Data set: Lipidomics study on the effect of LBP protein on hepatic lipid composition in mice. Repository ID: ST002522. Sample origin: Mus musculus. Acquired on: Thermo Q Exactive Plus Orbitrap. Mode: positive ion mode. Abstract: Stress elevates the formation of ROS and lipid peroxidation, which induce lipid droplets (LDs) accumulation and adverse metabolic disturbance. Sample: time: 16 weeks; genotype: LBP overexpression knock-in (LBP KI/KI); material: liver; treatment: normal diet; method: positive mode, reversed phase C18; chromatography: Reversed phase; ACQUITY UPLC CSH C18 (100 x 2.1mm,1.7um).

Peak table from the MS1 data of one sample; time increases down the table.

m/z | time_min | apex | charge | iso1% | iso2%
882.7583 | 16.19 | 1.6e6 | 1 | 64 | -
224.1897 | 16.19 | 1.1e6 | 2 | 18 | -
224.4407 | 16.19 | 6.5e5 | - | - | -
267.1967 | 16.19 | 5.9e5 | - | - | -
224.1968 | 16.19 | 5.7e5 | 2 | 26 | -
1022.8214 | 16.19 | 5.5e5 | - | - | -
853.7318 | 16.19 | 3.8e5 | - | - | -
224.4474 | 16.19 | 3.5e5 | - | - | -
301.5447 | 16.21 | 1.1e6 | - | - | -
217.6861 | 16.21 | 1.1e6 | - | - | -
1778.4492 | 16.21 | 9.4e5 | 1 | 89 | 87
217.9370 | 16.21 | 6.8e5 | - | - | -
1024.8266 | 16.21 | 5.8e5 | 1 | 67 | -
871.8598 | 16.21 | 5.1e5 | - | - | -
983.6867 | 16.21 | 4.9e5 | 1 | 65 | -
231.6801 | 16.21 | 3.8e5 | - | - | -
280.2363 | 16.21 | 3.1e5 | - | - | -
345.2648 | 16.21 | 2.8e5 | - | - | -
280.0978 | 16.21 | 2.6e5 | - | - | -
540.4493 | 16.21 | 2.5e5 | - | - | -
261.2223 | 16.21 | 2.2e5 | - | - | -
356.3537 | 16.21 | 2.2e5 | - | - | -
228.2333 | 16.21 | 2.1e5 | - | - | -
230.1973 | 16.23 | 2.1e6 | - | - | -
962.8123 | 16.23 | 1.6e6 | 1 | 60 | -
236.6937 | 16.23 | 1.4e6 | 2 | 34 | -
230.4480 | 16.23 | 1.4e6 | - | - | -
575.5060 | 16.23 | 1.3e6 | 1 | 46 | -
806.7271 | 16.23 | 1.3e6 | 1 | 49 | 23
935.7927 | 16.23 | 1.2e6 | 1 | 79 | -
961.8002 | 16.23 | 1.2e6 | - | - | -
236.9444 | 16.23 | 1.1e6 | - | - | -
993.7192 | 16.23 | 8.8e5 | 1 | 63 | -
988.8291 | 16.23 | 7.2e5 | - | - | -
1002.8507 | 16.23 | 6.9e5 | - | - | -
771.6142 | 16.23 | 6.8e5 | 1 | 66 | -
894.8127 | 16.23 | 6.7e5 | 1 | 64 | -
231.4288 | 16.23 | 6.3e5 | - | - | -
236.9518 | 16.23 | 4.8e5 | - | - | -
256.2646 | 16.23 | 4.8e5 | - | - | -
271.2279 | 16.23 | 4.7e5 | - | - | -
894.7063 | 16.23 | 3.6e5 | - | - | -
780.7111 | 16.23 | 3.1e5 | - | - | -
257.1756 | 16.23 | 3.0e5 | - | - | -
987.7020 | 16.23 | 2.9e5 | - | - | -
213.1131 | 16.23 | 2.9e5 | - | - | -
341.2335 | 16.23 | 2.9e5 | - | - | -
526.4337 | 16.23 | 2.8e5 | - | - | -
285.2073 | 16.23 | 2.7e5 | - | - | -
288.2545 | 16.23 | 2.6e5 | - | - | -
765.5811 | 16.23 | 2.6e5 | - | - | -
257.1394 | 16.23 | 2.5e5 | - | - | -
241.2170 | 16.23 | 2.4e5 | - | - | -
284.2959 | 16.23 | 2.4e5 | - | - | -
243.1238 | 16.23 | 2.4e5 | - | - | -
269.1758 | 16.23 | 2.3e5 | - | - | -
281.1757 | 16.23 | 2.3e5 | - | - | -
242.1216 | 16.23 | 2.2e5 | - | - | -
750.5618 | 16.25 | 3.6e5 | - | - | -
231.1237 | 16.25 | 2.6e5 | - | - | -
267.2329 | 16.25 | 2.5e5 | - | - | -
307.1915 | 16.25 | 1.9e5 | - | - | -
837.6982 | 16.27 | 1.1e6 | 1 | 53 | -
265.2173 | 16.27 | 2.2e5 | - | - | -
297.2073 | 16.27 | 1.6e5 | - | - | -
977.7613 | 16.29 | 1.3e6 | 1 | 80 | -
1447.0424 | 16.31 | 5.4e5 | 1 | 97 | -
1421.0289 | 16.31 | 4.1e5 | - | - | -
578.5249 | 16.31 | 2.6e5 | - | - | -
1474.0651 | 16.31 | 2.4e5 | - | - | -
603.5363 | 16.31 | 2.2e5 | - | - | -
908.8663 | 16.31 | 2.2e5 | - | - | -
317.1459 | 16.31 | 1.6e5 | - | - | -
259.1550 | 16.31 | 1.6e5 | - | - | -
1473.9759 | 16.31 | 1.6e5 | - | - | -
889.7297 | 16.34 | 2.0e6 | 1 | 63 | -
912.8048 | 16.34 | 9.7e5 | - | - | -
956.7699 | 16.34 | 5.8e5 | - | - | -
628.5544 | 16.34 | 3.8e5 | - | - | -
1451.9982 | 16.34 | 2.5e5 | 1 | 92 | -
281.2121 | 16.34 | 1.7e5 | - | - | -
304.8954 | 16.34 | 1.6e5 | - | - | -
913.7305 | 16.36 | 1.2e6 | 1 | 55 | -
1003.7768 | 16.36 | 3.7e5 | 1 | 85 | -
291.1967 | 16.36 | 2.4e5 | - | - | -
882.8431 | 16.36 | 2.1e5 | - | - | -
519.4110 | 16.36 | 1.8e5 | - | - | -
369.2649 | 16.36 | 1.7e5 | - | - | -
255.1601 | 16.36 | 1.7e5 | - | - | -
373.2965 | 16.36 | 1.4e5 | - | - | -
992.8696 | 16.38 | 1.8e6 | 1 | 66 | 28
230.6936 | 16.38 | 1.1e6 | 2 | 28 | -
224.1969 | 16.38 | 8.7e5 | - | - | -
1780.4667 | 16.38 | 7.2e5 | 1 | 155 | -
970.7306 | 16.38 | 5.9e5 | 1 | 42 | -
1008.8903 | 16.38 | 5.7e5 | - | - | -
979.8533 | 16.38 | 5.5e5 | - | - | -
224.4476 | 16.38 | 5.2e5 | - | - | -
235.2067 | 16.38 | 3.8e5 | - | - | -
1026.8465 | 16.38 | 3.6e5 | - | - | -
986.7072 | 16.38 | 3.4e5 | - | - | -
960.6920 | 16.38 | 2.5e5 | - | - | -
392.2891 | 16.38 | 1.9e5 | - | - | -
271.1914 | 16.38 | 1.5e5 | - | - | -
290.1608 | 16.38 | 1.5e5 | - | - | -
998.8216 | 16.40 | 1.6e6 | 1 | 66 | -
224.1898 | 16.40 | 1.5e6 | - | - | -
938.8201 | 16.40 | 9.5e5 | - | - | -
224.4406 | 16.40 | 9.1e5 | - | - | -
939.7456 | 16.40 | 7.3e5 | - | - | -
482.4073 | 16.40 | 3.7e5 | - | - | -
225.4286 | 16.40 | 3.5e5 | - | - | -
237.1855 | 16.40 | 2.7e5 | - | - | -
225.4352 | 16.40 | 2.5e5 | - | - | -
551.5057 | 16.40 | 2.4e5 | - | - | -
587.4734 | 16.40 | 1.9e5 | - | - | -
228.1968 | 16.40 | 1.8e5 | - | - | -
329.2333 | 16.40 | 1.7e5 | - | - | -
904.8325 | 16.43 | 1.8e6 | 1 | 49 | -
890.8215 | 16.43 | 1.5e6 | 1 | 71 | -
841.6728 | 16.43 | 1.1e6 | - | - | -
960.8050 | 16.43 | 7.3e5 | 1 | 90 | -
1730.4511 | 16.43 | 6.9e5 | 1 | 167 | -
1756.4658 | 16.43 | 5.4e5 | 1 | 121 | -
281.2487 | 16.43 | 3.9e5 | - | - | -
862.7887 | 16.43 | 3.7e5 | - | - | -
309.2437 | 16.43 | 3.3e5 | - | - | -
285.2435 | 16.43 | 3.2e5 | - | - | -
233.1912 | 16.43 | 1.4e5 | - | - | -
549.4904 | 16.45 | 1.3e6 | - | - | -
205.1824 | 16.45 | 7.0e5 | - | - | -
211.9433 | 16.47 | 1.5e6 | - | - | -
888.8061 | 16.47 | 1.4e6 | - | - | -
829.7318 | 16.47 | 1.3e6 | 1 | 44 | -
311.2230 | 16.47 | 5.8e5 | - | - | -
601.5224 | 16.49 | 2.1e6 | 1 | 35 | -
935.6875 | 16.49 | 1.0e6 | - | - | -
384.3358 | 16.49 | 9.8e5 | - | - | -
1001.8368 | 16.49 | 4.8e5 | - | - | -
309.2073 | 16.49 | 4.5e5 | - | - | -
353.2701 | 16.49 | 4.1e5 | - | - | -
269.2488 | 16.49 | 3.1e5 | - | - | -
914.8175 | 16.51 | 2.0e6 | - | - | -
881.7619 | 16.51 | 1.7e6 | - | - | -
746.8511 | 16.51 | 1.7e6 | - | - | -
269.2276 | 16.51 | 1.6e6 | - | - | -
913.8011 | 16.51 | 1.5e6 | - | - | -
224.9515 | 16.51 | 1.4e6 | - | - | -
940.8334 | 16.51 | 1.1e6 | - | - | -
219.4291 | 16.51 | 8.9e5 | - | - | -
955.8532 | 16.51 | 7.6e5 | - | - | -
277.2175 | 16.51 | 7.1e5 | - | - | -
219.6802 | 16.51 | 6.6e5 | - | - | -
279.1603 | 16.51 | 5.4e5 | - | - | -
354.3380 | 16.51 | 4.1e5 | - | - | -
488.3968 | 16.51 | 3.6e5 | - | - | -
313.2387 | 16.53 | 4.9e5 | - | - | -
764.5778 | 16.53 | 4.6e5 | - | - | -
227.1289 | 16.53 | 3.8e5 | - | - | -
253.2174 | 16.53 | 3.5e5 | - | - | -
577.5203 | 16.55 | 1.8e6 | 1 | 35 | -
1782.4837 | 16.55 | 1.2e6 | 1 | 147 | 75
230.7011 | 16.55 | 1.0e6 | - | - | -
1033.9039 | 16.55 | 9.1e5 | - | - | -
237.1981 | 16.55 | 8.8e5 | - | - | -
964.8336 | 16.55 | 8.7e5 | 1 | 95 | -
939.8195 | 16.55 | 6.9e5 | - | - | -
915.7436 | 16.55 | 6.5e5 | - | - | -
237.4490 | 16.55 | 5.9e5 | - | - | -
613.5633 | 16.55 | 4.0e5 | - | - | -
979.7766 | 16.58 | 1.9e6 | 1 | 67 | -
980.8654 | 16.58 | 1.2e6 | - | - | -
966.8521 | 16.58 | 1.0e6 | - | - | -
1018.8862 | 16.58 | 8.2e5 | 1 | 67 | -
970.7388 | 16.58 | 7.8e5 | - | - | -
1002.8502 | 16.58 | 7.8e5 | - | - | -
339.2908 | 16.58 | 6.9e5 | - | - | -
328.3223 | 16.58 | 6.7e5 | - | - | -
603.5387 | 16.58 | 5.8e5 | - | - | -
1424.3969 | 16.60 | 1.9e6 | - | - | -
808.7427 | 16.60 | 1.7e6 | - | - | -
782.7268 | 16.62 | 6.3e5 | - | - | -
282.2804 | 16.62 | 6.2e5 | - | - | -
299.2230 | 16.62 | 1.9e5 | - | - | -
235.2066 | 16.64 | 3.5e5 | - | - | -
600.5235 | 16.64 | 2.4e5 | - | - | -
399.3275 | 16.64 | 1.7e5 | - | - | -
237.1859 | 16.64 | 1.6e5 | - | - | -
225.2223 | 16.64 | 1.1e5 | - | - | -
907.7183 | 16.66 | 5.0e5 | - | - | -
295.9578 | 16.66 | 2.2e5 | - | - | -
249.1859 | 16.66 | 2.2e5 | - | - | -
280.2364 | 16.66 | 2.1e5 | - | - | -
586.5436 | 16.66 | 2.0e5 | - | - | -
267.2329 | 16.66 | 1.7e5 | - | - | -
1008.9002 | 16.68 | 2.1e6 | 1 | 67 | 23
994.8853 | 16.68 | 2.0e6 | 1 | 68 | 35
917.7605 | 16.68 | 9.2e5 | 1 | 66 | -
971.7418 | 16.68 | 7.6e5 | - | - | -
1034.9158 | 16.68 | 5.8e5 | 1 | 63 | -
